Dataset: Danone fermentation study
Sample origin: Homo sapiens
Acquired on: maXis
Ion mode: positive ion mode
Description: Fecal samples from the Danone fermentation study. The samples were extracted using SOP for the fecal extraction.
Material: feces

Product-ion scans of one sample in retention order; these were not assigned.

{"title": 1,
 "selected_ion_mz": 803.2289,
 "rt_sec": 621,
 "peaks": [[803.2243, 100], [801.5645, 26], [801.2227, 18], [800.8867, 15], [795.5461, 7], [800.5642, 7], [306.2086, 5], [206.1379, 5], [800.6161, 5], [409.2691, 5], [505.3389, 4], [525.3491, 4], [612.3975, 4], [621.4224, 4], [267.1712, 4], [273.1856, 4], [563.3899, 4], [583.8951, 4], [159.1367, 4], [344.9084, 4], [389.2528, 4], [447.3036, 4], [383.2605, 4], [679.4628, 4], [197.1143, 4], [215.1416, 3], [438.2956, 3], [496.3399, 3]]}

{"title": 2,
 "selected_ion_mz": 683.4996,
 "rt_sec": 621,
 "peaks": [[679.4655, 100], [447.2930, 96], [505.3360, 89], [438.2880, 87], [305.8726, 81], [563.3790, 81], [409.2711, 77], [99.0805, 77], [117.0916, 75], [389.2528, 71], [248.1642, 70], [496.3331, 68], [273.1919, 67], [663.4532, 64], [380.2477, 64], [621.4182, 63], [186.1249, 61], [247.8313, 59], [87.0438, 55], [215.1445, 54], [365.1375, 52], [366.1450, 50], [496.8326, 49], [467.3103, 48], [438.7927, 46], [467.8112, 44], [325.2195, 44], [175.1320, 43]]}

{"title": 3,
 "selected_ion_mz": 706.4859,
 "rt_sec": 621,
 "peaks": [[365.1364, 100], [686.8049, 88], [687.1419, 62], [706.4814, 55], [687.4749, 25], [704.4938, 19], [366.1354, 18], [337.1050, 11], [704.1592, 10], [305.8738, 10], [687.8220, 10], [233.1816, 10], [247.1572, 8], [688.1532, 7], [704.8508, 7], [87.0432, 6], [248.1644, 6], [367.1334, 6], [101.0990, 6], [115.0774, 6], [267.1768, 5], [438.7893, 5], [670.2166, 5], [698.5934, 5], [365.0637, 5]]}

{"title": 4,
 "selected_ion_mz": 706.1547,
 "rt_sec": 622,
 "peaks": [[706.1483, 100], [365.1359, 92], [687.1453, 40], [686.8030, 36], [687.4719, 27], [704.4907, 23], [366.1383, 18], [687.8062, 15], [117.0889, 10], [337.1068, 9], [226.9504, 8], [704.6326, 7], [704.1647, 6], [445.2797, 5], [243.0729, 5], [670.4445, 5], [584.9241, 5], [703.7771, 5], [81.0317, 4], [287.1840, 4], [365.7431, 4], [697.1804, 4], [703.0106, 4]]}

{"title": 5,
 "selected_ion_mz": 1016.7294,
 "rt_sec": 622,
 "peaks": [[1016.7355, 100], [679.4673, 33], [853.5734, 22], [1015.2033, 20], [87.0433, 18], [911.6284, 17], [505.3355, 17], [117.0893, 16], [737.5059, 16], [969.6750, 15], [621.4266, 15], [912.6381, 14], [795.5455, 14], [563.3828, 13], [313.1962, 13], [99.0807, 12], [680.4634, 12], [389.2507, 12], [796.5542, 10], [1013.7642, 9], [564.3807, 9], [157.1214, 9], [854.5953, 9], [622.4185, 9], [447.2950, 8], [1014.2432, 7], [739.5203, 7], [995.6763, 6]]}

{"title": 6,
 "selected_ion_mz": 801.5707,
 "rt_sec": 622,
 "peaks": [[801.5679, 100], [554.3752, 60], [117.0918, 43], [563.3879, 42], [612.4073, 40], [554.8704, 37], [799.4947, 36], [679.4619, 35], [796.2308, 35], [738.5044, 34], [87.0455, 34], [796.5598, 34], [99.0776, 32], [583.3972, 31], [719.4798, 31], [621.4246, 28], [344.9074, 28], [687.1395, 28], [233.1743, 26], [799.5505, 26], [305.8770, 26], [795.5727, 24], [467.3080, 23], [737.4901, 23], [799.9346, 23], [687.4684, 23], [325.2122, 22], [331.2063, 22]]}

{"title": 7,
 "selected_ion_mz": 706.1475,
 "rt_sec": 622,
 "peaks": [[706.1488, 100], [365.1364, 83], [687.1418, 34], [366.1411, 26], [686.8030, 23], [704.4734, 17], [703.8204, 15], [687.4789, 14], [704.1608, 12], [233.1789, 9], [87.0445, 9], [702.5063, 8], [687.8016, 8], [337.1081, 8], [389.2489, 8], [669.4465, 7], [409.2688, 6], [244.1678, 6], [421.9590, 5], [345.2231, 5], [467.3171, 5], [525.3577, 5], [117.0935, 5], [704.2118, 5], [99.0796, 4], [694.1973, 4], [390.2626, 4], [563.3920, 4]]}

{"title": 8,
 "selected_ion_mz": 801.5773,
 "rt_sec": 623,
 "peaks": [[801.5737, 100], [554.3775, 55], [621.4191, 37], [796.5568, 28], [305.8756, 28], [117.0910, 27], [233.1777, 25], [554.8733, 25], [737.4948, 25], [344.8936, 24], [687.1415, 23], [389.2786, 23], [371.2411, 22], [686.8136, 22], [679.4554, 21], [157.1216, 20], [759.5173, 20], [795.5449, 20], [467.8130, 19], [699.4822, 19], [612.4175, 18], [798.5725, 18], [313.1913, 18], [99.0803, 18], [794.2175, 17], [389.2525, 17], [157.0995, 16], [380.2479, 16]]}

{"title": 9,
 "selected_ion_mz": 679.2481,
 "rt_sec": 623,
 "peaks": [[365.1382, 100], [337.1058, 48], [677.4105, 40], [366.1378, 18], [186.1237, 17], [338.1108, 15], [117.0908, 13], [663.4576, 12], [621.4202, 12], [101.0972, 10], [438.2902, 10], [380.7491, 9], [267.1741, 9], [305.8764, 9], [447.2969, 9], [525.3550, 9], [409.2664, 8], [81.0307, 8], [302.7119, 8], [664.4685, 8], [467.3029, 8], [371.2383, 7], [563.3846, 7], [525.8613, 7], [554.8797, 7], [175.1315, 6], [351.2279, 6], [496.8441, 6]]}

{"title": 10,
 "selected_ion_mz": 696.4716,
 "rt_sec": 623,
 "peaks": [[696.4733, 100], [694.4998, 26], [438.2867, 25], [693.4568, 19], [428.2791, 18], [117.0904, 17], [385.2473, 17], [679.4666, 17], [77.0578, 15], [505.3392, 15], [322.7183, 15], [532.9981, 15], [694.8428, 15], [226.9540, 13], [311.2978, 13], [394.2484, 13], [525.8530, 13], [591.3690, 12], [694.5620, 12], [563.3671, 12], [264.1836, 12], [692.7985, 12]]}

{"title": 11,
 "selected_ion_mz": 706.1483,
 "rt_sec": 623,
 "peaks": [[706.1514, 100], [365.1366, 44], [687.4733, 25], [687.1361, 23], [686.8051, 13], [704.4943, 12], [366.1422, 7], [704.1462, 7], [703.8152, 6], [81.0322, 6], [337.1007, 6], [344.8980, 5], [87.0420, 5], [467.3052, 5], [525.3504, 5], [117.0939, 5], [495.3339, 4], [438.2909, 4], [331.2066, 4], [215.1451, 4], [612.4174, 4], [561.3697, 4], [702.9640, 4], [687.8058, 4], [603.4420, 3], [619.4149, 3], [101.0735, 3]]}

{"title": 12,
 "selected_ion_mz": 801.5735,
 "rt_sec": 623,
 "peaks": [[801.5764, 100], [117.0914, 66], [467.3075, 47], [99.0812, 44], [325.2142, 41], [525.3551, 40], [583.8988, 39], [799.5413, 35], [679.4677, 32], [795.5400, 31], [338.1092, 29], [467.8142, 29], [796.5472, 28], [267.1825, 27], [272.1733, 27], [737.4968, 26], [337.1058, 26], [186.1164, 26], [641.4330, 26], [603.4358, 25], [409.2656, 24], [429.3184, 23], [441.9805, 23], [563.3760, 23], [799.6285, 22], [447.2935, 21], [503.3098, 20]]}

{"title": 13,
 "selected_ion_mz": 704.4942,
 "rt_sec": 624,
 "peaks": [[365.1377, 100], [704.4866, 30], [366.1372, 18], [117.0927, 17], [87.0444, 14], [337.1060, 12], [686.7899, 11], [175.1360, 9], [687.1357, 9], [423.2666, 9], [267.1757, 8], [487.3332, 8], [203.1283, 8], [699.4921, 8], [447.2917, 7], [679.4684, 7], [701.4951, 7], [81.0305, 6], [186.1299, 6], [439.2864, 6], [621.4166, 6], [698.5202, 6], [343.8940, 6], [692.8685, 6], [467.3162, 6]]}

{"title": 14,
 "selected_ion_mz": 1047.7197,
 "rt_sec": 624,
 "peaks": [[1047.7198, 100], [1044.7352, 17], [1018.7215, 15], [1044.2291, 14], [87.0446, 12], [1024.7125, 11], [1045.7474, 10], [1045.2585, 9], [1044.7963, 7], [1019.7261, 7], [1019.2061, 6], [390.2558, 5], [1043.7738, 5], [997.3535, 5], [853.6089, 5], [1044.2999, 5], [117.0925, 4], [969.7000, 4], [1024.2017, 4], [967.4160, 4], [1018.1981, 4], [233.1766, 3], [505.3365, 3], [1045.1792, 3], [654.4244, 3], [865.6428, 3], [1017.6665, 3], [258.1631, 3]]}

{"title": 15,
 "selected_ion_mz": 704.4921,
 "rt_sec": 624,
 "peaks": [[365.1353, 100], [117.0926, 19], [687.1376, 19], [81.0316, 16], [366.1376, 11], [702.4968, 9], [686.8008, 9], [175.1319, 8], [186.1244, 8], [698.8113, 8], [87.0432, 7], [409.2626, 7], [99.0802, 7], [687.4637, 7], [203.1326, 6], [267.1755, 6], [700.5867, 6], [325.2222, 6], [229.1472, 6], [235.1546, 6], [701.5934, 6], [701.6443, 6], [244.1594, 6], [603.9228, 5]]}

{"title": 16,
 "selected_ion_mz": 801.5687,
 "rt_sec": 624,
 "peaks": [[801.5701, 100], [554.3726, 27], [679.4688, 25], [525.3519, 23], [621.4022, 22], [467.3101, 21], [157.1012, 20], [302.7133, 20], [799.5126, 18], [641.9447, 18], [496.3183, 17], [101.0951, 16], [87.0436, 16], [686.8029, 15], [370.2480, 14], [563.3728, 14], [737.4933, 13], [115.0769, 13], [496.8163, 12], [99.0795, 12], [325.2366, 12], [687.4603, 12], [81.0307, 11], [797.5554, 11]]}

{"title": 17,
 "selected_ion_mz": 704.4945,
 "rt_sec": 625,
 "peaks": [[365.1329, 100], [87.0446, 56], [117.0915, 32], [686.8080, 30], [175.1335, 29], [702.4854, 26], [366.1422, 23], [687.1453, 23], [186.1256, 21], [337.1089, 20], [699.1636, 18], [295.8589, 17], [438.8015, 15], [702.1376, 15], [371.2460, 15], [383.2636, 15], [447.2999, 15], [229.1454, 14], [215.1442, 14], [314.2000, 14], [157.0994, 14], [243.1532, 14], [505.3308, 13], [441.3106, 13]]}

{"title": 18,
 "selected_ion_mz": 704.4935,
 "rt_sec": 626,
 "peaks": [[365.1353, 100], [704.4932, 66], [87.0437, 29], [233.1742, 17], [702.4999, 17], [702.1530, 16], [215.1495, 16], [447.2947, 15], [175.1367, 15], [701.4563, 13], [679.4651, 13], [325.2151, 12], [505.3358, 11], [467.3083, 11], [409.2643, 10], [81.0281, 10], [273.1816, 10], [234.1778, 10], [244.1618, 10], [257.1562, 10], [687.1210, 9], [563.3552, 9], [286.8667, 9], [371.2415, 9], [686.8079, 9]]}

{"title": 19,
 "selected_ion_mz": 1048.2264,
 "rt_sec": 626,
 "peaks": [[1046.7067, 100], [1048.2271, 90], [1044.7245, 22], [1045.2411, 17], [1044.2234, 13], [1045.7429, 11], [1024.2067, 6], [1046.2554, 6], [1019.1947, 6], [1018.7048, 6], [1023.7097, 5], [1046.5276, 5], [87.0453, 4], [1019.7034, 4], [853.5870, 3], [559.5203, 3], [203.1389, 3], [1045.0999, 3], [563.3814, 3], [795.5421, 3], [175.1335, 2], [621.4227, 2], [854.6061, 2], [145.0863, 2]]}

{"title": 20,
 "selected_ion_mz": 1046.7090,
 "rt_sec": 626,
 "peaks": [[1046.7078, 100], [1044.7286, 28], [1044.2399, 17], [87.0428, 10], [1023.6982, 7], [1024.7050, 6], [621.4205, 5], [99.0805, 5], [1024.2096, 5], [115.0760, 4], [559.5170, 4], [1018.7037, 4], [795.5457, 4], [1025.2122, 4], [1043.2047, 4], [200.1260, 4], [203.1263, 3], [737.5059, 3], [117.0897, 3], [291.2157, 3], [995.1879, 3], [1018.1797, 3], [337.1017, 2], [679.4590, 2], [1042.7141, 2], [999.6693, 2], [805.6091, 2], [966.1792, 2]]}

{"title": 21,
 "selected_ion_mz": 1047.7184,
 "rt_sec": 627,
 "peaks": [[1047.7200, 100], [1044.7335, 24], [1045.2345, 16], [1044.2301, 16], [1045.7418, 12], [87.0445, 7], [1023.7025, 6], [1024.1912, 6], [1024.6970, 4], [795.5480, 4], [117.0921, 4], [1046.0406, 3], [737.4857, 3], [1046.1771, 3], [559.5190, 3], [1045.5156, 3], [853.5886, 3], [1019.2015, 3], [457.2793, 2], [854.6091, 2], [1043.7216, 2], [1025.2173, 2], [200.1239, 2], [533.3259, 2], [563.3787, 2], [621.4172, 2], [959.6346, 2], [1045.9000, 2]]}

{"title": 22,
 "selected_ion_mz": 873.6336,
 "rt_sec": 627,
 "peaks": [[559.5155, 100], [560.5229, 33], [561.5182, 8], [338.1022, 4], [870.5980, 3], [870.1281, 3], [560.4434, 3], [337.1053, 2], [871.6085, 2], [387.1191, 2]]}

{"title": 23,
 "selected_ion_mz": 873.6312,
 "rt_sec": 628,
 "peaks": [[559.5183, 100], [560.5188, 33], [561.5219, 5], [870.5993, 4], [559.4580, 4], [338.1035, 3], [562.5363, 3], [337.1067, 3], [870.1027, 3]]}

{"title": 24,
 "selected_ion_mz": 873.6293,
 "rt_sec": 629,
 "peaks": [[559.5175, 100], [560.5209, 34], [337.1043, 13], [561.5246, 8], [560.4542, 3], [803.2214, 3], [870.1174, 3], [870.6000, 3], [207.1265, 3], [338.1091, 3], [870.9299, 3], [802.8976, 2], [871.7325, 2], [850.1068, 2], [618.4055, 2], [530.8271, 2], [537.1577, 2], [869.6398, 2]]}

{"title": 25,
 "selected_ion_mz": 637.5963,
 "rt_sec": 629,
 "peaks": [[101.0708, 100], [282.2813, 19], [283.2613, 18], [537.5323, 17], [337.1053, 16], [365.1348, 8], [132.9885, 7], [102.0776, 6], [244.1735, 6], [283.0168, 5], [592.4508, 5], [123.0473, 5], [281.2753, 5], [325.1980, 5], [398.9817, 5], [634.4060, 5], [200.1227, 4], [634.7180, 4], [245.0460, 4], [538.5549, 4], [634.9546, 4], [258.1594, 4], [321.0573, 4], [158.9808, 4], [190.9717, 4], [208.9503, 4], [117.0909, 3], [521.0446, 3]]}

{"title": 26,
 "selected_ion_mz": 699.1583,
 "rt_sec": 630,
 "peaks": [[696.7974, 100], [696.1320, 99], [87.0453, 82], [559.5187, 78], [447.2948, 75], [117.0911, 72], [560.5243, 66], [247.8280, 62], [496.3293, 50], [438.2925, 50], [81.0307, 49], [389.2526, 48], [175.1329, 48], [233.1763, 40], [696.4763, 39], [157.1196, 37], [505.3311, 37], [99.0821, 36], [697.4889, 36], [215.1477, 35], [496.8295, 34], [351.2330, 33], [248.1618, 32], [371.2405, 32], [679.4618, 31], [429.2849, 30], [302.2143, 29], [661.4603, 29]]}

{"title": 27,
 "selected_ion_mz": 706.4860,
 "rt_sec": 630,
 "peaks": [[706.4850, 100], [365.1358, 8], [704.8281, 8], [704.4940, 6], [704.1473, 3], [703.8149, 3], [505.3383, 3], [87.0450, 3], [409.2625, 2], [117.0918, 2], [679.4604, 2], [467.3110, 2], [186.1237, 2], [389.2513, 2], [325.2173, 2], [157.1196, 2], [621.4206, 2], [244.1668, 2], [496.3332, 2], [81.0297, 2], [305.8721, 2], [380.2420, 2], [247.8268, 1], [344.9052, 1], [99.0811, 1], [563.3795, 1], [233.1751, 1], [366.1397, 1]]}

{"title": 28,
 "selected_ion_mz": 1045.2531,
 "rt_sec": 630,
 "peaks": [[1045.2489, 100], [853.5862, 26], [1024.2050, 25], [679.4704, 23], [621.4263, 22], [87.0436, 21], [795.5500, 20], [99.0815, 19], [1023.7030, 19], [447.2940, 18], [1042.7634, 15], [969.6536, 15], [233.1696, 14], [1024.7015, 13], [1043.7512, 12], [911.6257, 12], [1043.2555, 11], [854.5754, 10], [215.1466, 9], [564.3704, 9], [622.4308, 9], [145.0861, 9], [912.6444, 8], [970.6719, 8], [505.3348, 8], [186.1303, 8], [995.6934, 8], [157.1233, 7]]}

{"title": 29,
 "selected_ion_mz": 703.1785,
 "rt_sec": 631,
 "peaks": [[447.2942, 100], [117.0907, 90], [563.3747, 87], [365.1330, 82], [87.0433, 81], [438.2886, 78], [305.8759, 75], [505.3401, 69], [99.0792, 66], [389.2493, 64], [467.3059, 63], [175.1312, 62], [496.3265, 62], [679.4657, 59], [267.1775, 59], [525.3544, 56], [409.7725, 55], [621.4072, 55], [438.7871, 49], [247.8283, 47], [409.2691, 45], [313.1997, 44], [186.1256, 44], [583.3992, 42], [215.1400, 39], [331.2123, 36], [363.9142, 36], [445.2762, 36]]}

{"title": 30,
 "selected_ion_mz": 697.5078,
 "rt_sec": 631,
 "peaks": [[559.5183, 100], [267.1784, 54], [87.0435, 49], [560.5261, 49], [99.0811, 37], [273.1906, 35], [438.2889, 31], [233.1722, 30], [695.9777, 29], [117.0918, 28], [525.3502, 28], [695.2252, 26], [496.3325, 26], [467.3187, 25], [695.4805, 24], [447.2918, 23], [159.1401, 23], [679.4518, 22], [235.1593, 21], [574.3900, 21], [695.7150, 21], [467.8097, 21], [244.1656, 21], [438.7965, 20], [313.1947, 20], [694.9786, 20], [331.2243, 19], [157.1246, 19]]}

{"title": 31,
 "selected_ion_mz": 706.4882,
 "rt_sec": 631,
 "peaks": [[706.4872, 100], [704.8342, 8], [704.4963, 7], [365.1373, 6], [447.2935, 3], [704.1541, 3], [467.3114, 3], [117.0924, 3], [305.8705, 3], [233.1747, 2], [325.2201, 2], [380.2466, 2], [438.2885, 2], [244.1667, 2], [389.2530, 2], [186.1259, 2], [621.4215, 2], [81.0312, 2], [157.1234, 2], [215.1454, 2], [175.1362, 2], [703.8187, 2], [267.1783, 2], [496.3316, 2], [554.3743, 2], [679.4637, 2], [698.8275, 2], [525.3577, 2]]}

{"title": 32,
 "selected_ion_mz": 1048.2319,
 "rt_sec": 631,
 "peaks": [[1048.2318, 100], [1046.7065, 27], [1045.7560, 11], [1045.2423, 8], [1044.7382, 5], [1046.2573, 5], [1044.2311, 3], [795.5514, 3], [737.4987, 3], [1024.1937, 3], [853.5891, 3], [87.0450, 2], [1024.7070, 2], [796.5482, 2], [99.0823, 2], [679.4636, 2], [969.6750, 2], [970.6818, 2], [680.4640, 2], [1023.7095, 2], [1023.7363, 2], [621.4243, 1], [175.1327, 1], [313.1933, 1], [561.3647, 1], [911.6201, 1], [912.6331, 1], [117.0865, 1]]}

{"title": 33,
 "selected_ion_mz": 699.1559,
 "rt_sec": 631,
 "peaks": [[117.0915, 100], [438.2886, 70], [505.3373, 66], [695.4827, 55], [267.1768, 53], [696.8041, 48], [389.2561, 47], [560.5326, 47], [679.4730, 46], [447.2914, 45], [175.1345, 42], [696.4600, 42], [380.2517, 40], [331.2159, 40], [409.2676, 40], [313.1950, 39], [157.1230, 38], [525.3554, 36], [467.8131, 35], [186.1227, 34], [554.3683, 33], [696.1292, 32], [99.0826, 31], [233.1770, 31], [363.9214, 31], [487.3326, 31], [115.0754, 30], [302.2075, 29]]}

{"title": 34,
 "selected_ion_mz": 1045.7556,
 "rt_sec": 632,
 "peaks": [[1045.7531, 100], [1044.2335, 38], [87.0444, 34], [911.6276, 27], [853.5897, 21], [679.4588, 21], [737.5035, 21], [117.0903, 20], [175.1350, 19], [563.3787, 18], [505.3372, 17], [621.4116, 16], [1023.7119, 16], [795.5535, 15], [1042.7708, 14], [1043.7629, 13], [99.0816, 13], [389.2484, 13], [447.2905, 11], [1024.2004, 11], [1042.2679, 11], [203.1304, 11], [854.6064, 10], [969.6700, 10], [970.6644, 10], [385.2518, 9], [1027.7191, 9], [738.5048, 9]]}

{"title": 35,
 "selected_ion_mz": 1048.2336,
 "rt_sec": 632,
 "peaks": [[1048.2318, 100], [1046.7084, 16], [1045.2495, 12], [1045.7557, 11], [1046.2557, 9], [1044.7351, 4], [679.4635, 2], [1044.2336, 2], [853.5780, 2], [563.3729, 2], [87.0449, 2], [737.4996, 2], [621.4199, 2], [795.5504, 2], [969.6710, 2], [911.6254, 2], [117.0924, 2], [1044.1738, 1], [389.2508, 1], [505.3415, 1], [912.6296, 1], [738.5139, 1], [1024.1957, 1], [1045.4868, 1], [680.4672, 1], [175.1323, 1], [186.1257, 1], [429.2774, 1]]}

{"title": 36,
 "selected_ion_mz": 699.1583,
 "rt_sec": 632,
 "peaks": [[117.0919, 100], [505.3350, 88], [175.1345, 72], [679.4614, 70], [447.2968, 63], [621.4207, 62], [389.2586, 53], [563.3766, 52], [157.1207, 49], [325.2161, 49], [438.2858, 48], [496.3307, 42], [641.9443, 42], [244.1677, 41], [696.4597, 40], [267.1799, 40], [215.1518, 38], [380.2550, 38], [438.7966, 37], [487.3264, 37], [559.5241, 37], [467.3130, 36], [99.0791, 36], [409.2659, 34], [525.3564, 33], [302.2097, 33], [554.3701, 32], [371.2393, 31]]}

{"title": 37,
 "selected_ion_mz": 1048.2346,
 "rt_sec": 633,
 "peaks": [[1048.2328, 100], [1046.7085, 18], [1045.2479, 14], [1045.7550, 14], [1046.2543, 10], [1044.7184, 4], [1044.2274, 3], [679.4532, 3], [737.5002, 2], [853.5833, 2], [563.3810, 2], [795.5526, 2], [911.6318, 1], [969.6719, 1], [87.0449, 1], [99.0825, 1], [621.4142, 1], [117.0905, 1], [1045.6484, 1], [389.2598, 1], [1046.6029, 1], [1027.7220, 1], [1037.7473, 1], [564.3865, 1], [1028.7015, 1], [1023.7059, 1], [545.3729, 1], [855.5870, 1]]}

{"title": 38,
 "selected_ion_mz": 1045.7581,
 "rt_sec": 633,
 "peaks": [[1045.7534, 100], [1044.2264, 36], [795.5400, 34], [737.4999, 30], [621.4200, 27], [911.6278, 27], [563.3781, 23], [679.4615, 22], [853.5949, 22], [87.0429, 19], [117.0916, 19], [505.3366, 17], [970.6785, 17], [389.2489, 16], [1042.7677, 15], [796.5590, 15], [1043.2709, 15], [969.6589, 14], [622.4181, 14], [1023.7010, 14], [854.6133, 14], [175.1345, 13], [912.6340, 12], [447.3000, 11], [331.2085, 11], [157.1221, 11], [337.1155, 10], [1043.7582, 10]]}

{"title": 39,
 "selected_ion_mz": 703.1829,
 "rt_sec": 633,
 "peaks": [[447.2935, 100], [325.2181, 86], [117.0892, 85], [389.2513, 76], [679.4617, 71], [467.3080, 69], [81.0314, 67], [363.9136, 64], [563.3780, 62], [409.2699, 58], [438.2932, 57], [505.3380, 56], [621.4210, 50], [101.0972, 47], [699.4901, 47], [99.0814, 46], [496.3318, 45], [365.1371, 44], [286.8607, 43], [380.2482, 42], [438.7844, 42], [699.1563, 41], [467.8090, 39], [331.2069, 38], [87.0444, 38], [233.1734, 38], [583.8896, 37], [273.1870, 36]]}

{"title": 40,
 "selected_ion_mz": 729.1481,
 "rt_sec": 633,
 "peaks": [[685.4363, 100], [706.4844, 73], [706.1505, 70], [686.4412, 64], [706.8187, 39], [727.4761, 29], [707.1552, 20], [685.3814, 15], [687.4532, 13], [725.5807, 9], [707.8140, 8], [705.4660, 8], [337.1021, 7], [707.4888, 7], [726.5034, 7], [703.4543, 7], [725.8300, 7], [726.0234, 7], [706.7621, 6], [87.0419, 6], [90.9736, 6], [640.7075, 6], [705.8193, 5], [706.4067, 5], [707.2188, 5], [445.2928, 5], [726.1624, 5], [706.0851, 4]]}

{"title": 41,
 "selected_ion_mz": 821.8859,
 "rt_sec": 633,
 "peaks": [[821.8840, 100], [820.2348, 27], [819.9025, 27], [803.8932, 18], [803.2192, 16], [803.5714, 16], [818.2056, 15], [802.8812, 14], [802.2166, 11], [706.1566, 10], [337.1070, 10], [806.2275, 10], [819.2589, 10], [200.1253, 10], [813.9020, 10], [81.0315, 9], [818.5697, 9], [229.1394, 9], [587.5441, 8], [786.0271, 8], [804.2234, 8], [203.1297, 7], [482.3109, 7], [748.2162, 7], [818.7017, 7], [819.7969, 7], [314.2145, 7], [452.2720, 7]]}

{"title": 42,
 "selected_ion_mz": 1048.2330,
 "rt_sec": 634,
 "peaks": [[1048.2318, 100], [1045.7538, 14], [1046.7096, 11], [1046.2555, 10], [1045.2570, 9], [1044.7285, 3], [679.4655, 2], [737.5022, 2], [1044.2301, 2], [795.5450, 1], [911.6330, 1], [87.0444, 1], [621.4238, 1], [563.3808, 1], [389.2484, 1], [505.3370, 1], [447.2956, 1], [853.5863, 1], [1045.5765, 1], [796.5444, 1], [969.6558, 1], [1027.7145, 1], [1023.7123, 1], [99.0817, 1], [186.1247, 1], [854.5912, 1], [117.0902, 1], [81.0273, 1]]}

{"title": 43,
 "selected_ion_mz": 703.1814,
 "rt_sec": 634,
 "peaks": [[621.4106, 100], [467.3124, 100], [117.0906, 95], [679.4573, 94], [447.2935, 88], [409.2718, 84], [563.3743, 82], [438.2870, 76], [267.1784, 74], [505.3304, 72], [389.2546, 69], [99.0795, 60], [81.0308, 60], [525.3511, 57], [496.3308, 55], [365.1391, 54], [699.4867, 53], [233.1752, 47], [680.4661, 47], [157.1204, 46], [380.2487, 45], [699.9818, 44], [325.2230, 44], [305.8736, 43], [175.1313, 41], [186.1233, 37], [244.1669, 37], [698.8183, 36]]}

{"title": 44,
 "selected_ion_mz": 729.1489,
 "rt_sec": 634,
 "peaks": [[685.4361, 100], [706.4855, 100], [706.1519, 84], [706.8229, 62], [686.4377, 49], [727.4681, 36], [707.1529, 29], [725.4888, 17], [725.1523, 11], [725.8333, 11], [87.0452, 10], [707.4979, 10], [726.4987, 9], [726.1492, 7], [725.8646, 7], [726.8246, 6], [708.1590, 5], [727.5969, 5], [687.4476, 5], [337.1022, 5], [505.3353, 5], [725.7832, 5], [705.8210, 4], [725.5884, 4], [533.3309, 4], [705.4529, 4], [287.1808, 4], [346.2253, 4]]}

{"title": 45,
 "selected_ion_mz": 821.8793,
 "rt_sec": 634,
 "peaks": [[821.8894, 100], [820.2234, 39], [802.8922, 36], [819.9042, 31], [803.2206, 22], [87.0439, 18], [803.5587, 16], [804.2314, 12], [338.1042, 11], [706.4821, 11], [706.8284, 10], [81.0290, 9], [818.5790, 9], [707.1622, 8], [781.1815, 8], [424.0304, 8], [655.4471, 7], [740.1238, 7], [791.2065, 7], [806.2209, 7], [817.6453, 7], [818.0872, 7], [246.9566, 7], [356.1768, 7], [230.1557, 7], [353.9092, 6], [801.4238, 6], [803.6299, 6]]}

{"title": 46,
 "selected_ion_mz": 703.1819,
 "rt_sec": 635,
 "peaks": [[117.0899, 100], [365.1360, 86], [679.4595, 82], [99.0813, 75], [389.2508, 68], [409.2680, 61], [175.1319, 56], [447.2939, 55], [621.4169, 55], [215.1439, 54], [467.3119, 54], [305.8725, 51], [186.1238, 47], [505.3369, 47], [273.1848, 46], [325.2209, 45], [496.3282, 45], [563.3788, 43], [267.1772, 42], [699.4746, 42], [525.3562, 42], [306.2066, 41], [363.9164, 39], [233.1745, 37], [438.2910, 37], [115.0757, 37], [554.3771, 35], [157.1203, 34]]}

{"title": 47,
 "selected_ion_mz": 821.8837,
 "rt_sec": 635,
 "peaks": [[821.8923, 100], [820.2242, 44], [803.5574, 31], [87.0422, 25], [803.9062, 20], [371.2360, 17], [819.8903, 16], [706.1502, 16], [803.1978, 15], [802.8889, 14], [818.9294, 14], [748.4995, 12], [417.2519, 12], [707.1553, 11], [804.2466, 11], [806.8914, 11], [818.5925, 11], [685.4222, 10], [592.9469, 10], [819.4119, 9], [817.9958, 9], [204.0653, 9], [487.3318, 9], [818.1168, 9], [488.6617, 8], [707.4681, 8], [818.7858, 8], [819.5841, 8]]}

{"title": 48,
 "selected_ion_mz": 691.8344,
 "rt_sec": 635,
 "peaks": [[689.4371, 100], [137.1057, 64], [117.0916, 53], [186.1204, 43], [505.3329, 42], [447.2859, 40], [688.4749, 33], [559.5120, 32], [195.1508, 25], [87.0429, 24], [337.2261, 24], [157.1154, 22], [681.5107, 22], [211.9842, 21], [233.1776, 21], [398.2656, 21], [689.3482, 21], [349.2083, 20], [621.4123, 20], [510.8854, 20], [273.2089, 19], [331.2033, 19], [369.2471, 19], [383.2645, 19], [441.9093, 19], [101.0747, 18], [311.2874, 18], [607.9747, 18]]}

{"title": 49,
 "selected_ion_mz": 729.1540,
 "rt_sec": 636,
 "peaks": [[685.4400, 100], [706.4847, 90], [706.1556, 75], [706.8199, 54], [686.4404, 40], [725.4949, 36], [727.4803, 29], [725.8270, 26], [725.1540, 25], [707.1553, 19], [726.4838, 13], [687.4473, 12], [707.8429, 11], [707.4937, 10], [725.5933, 9], [726.1618, 8], [365.1384, 6], [337.1065, 6], [706.7483, 6], [706.3436, 5], [725.4106, 5], [687.4146, 5], [725.2524, 5], [715.5468, 4], [244.1602, 4], [145.0874, 4], [727.6160, 4], [685.3644, 4]]}

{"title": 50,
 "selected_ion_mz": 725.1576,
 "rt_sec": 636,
 "peaks": [[685.4429, 100], [706.4854, 73], [725.1552, 59], [686.4423, 46], [706.1505, 44], [706.8148, 31], [723.1616, 18], [723.4923, 15], [707.1532, 15], [81.0313, 9], [215.1504, 9], [337.1032, 8], [722.1707, 8], [706.2120, 7], [145.0831, 7], [554.3611, 7], [101.0719, 6], [649.7037, 6], [719.6581, 6], [233.1786, 6], [687.4309, 5], [226.9536, 5], [707.4893, 5], [273.1878, 5], [679.4581, 5], [560.5229, 5], [150.9687, 5], [487.3257, 5]]}

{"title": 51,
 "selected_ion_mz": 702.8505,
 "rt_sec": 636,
 "peaks": [[117.0905, 100], [447.2931, 83], [679.4596, 83], [563.3775, 82], [267.1772, 81], [505.3367, 74], [438.2883, 73], [621.4179, 71], [699.4927, 67], [496.3300, 65], [99.0801, 63], [305.8729, 62], [389.2494, 59], [409.2652, 59], [157.1223, 58], [365.1347, 58], [215.1461, 57], [186.1244, 56], [380.2465, 54], [247.8303, 53], [467.8096, 53], [175.1345, 52], [467.3108, 52], [81.0311, 47], [101.0963, 46], [325.2183, 45], [409.7681, 42], [248.1646, 41]]}
